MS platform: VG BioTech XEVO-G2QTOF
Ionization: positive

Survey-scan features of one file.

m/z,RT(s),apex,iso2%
84.049,85,3.9e1,-
84.043,87,1.7e2,-
82.065,117,5.9e1,-
157.076,121,1.5e2,-
145.026,160,1.8e2,-
163.039,161,1.9e3,-
164.036,161,6.7e1,-
146.059,169,3.9e2,-
612.159,188,2.0e2,-
145.047,235,4.0e1,-
465.096,236,1.8e2,-
121.028,251,2.8e1,-
287.055,252,4.9e3,-
449.109,252,2.6e2,-
288.054,252,3.3e2,-
624.285,274,8.8e3,-
438.195,274,2.5e3,-
169.085,274,1.1e3,-
281.154,274,5.1e2,-
123.080,274,4.4e2,-
420.182,274,4.1e2,-
627.282,275,2.1e2,-
264.150,275,6.4e1,-
171.084,277,2.3e2,-
97.064,284,5.4e1,-
145.098,315,1.4e2,-
169.086,320,1.6e3,-
107.081,322,3.9e1,-
123.080,323,4.9e2,-
125.058,328,7.9e1,-
169.086,329,1.0e3,-
583.227,329,6.0e2,-
431.222,329,1.4e2,-
125.096,330,2.1e2,-
547.200,330,6.4e1,-
170.088,331,7.9e1,-
503.264,332,5.0e2,-
485.254,332,3.4e2,-
467.240,332,3.1e2,-
468.251,332,1.2e2,-
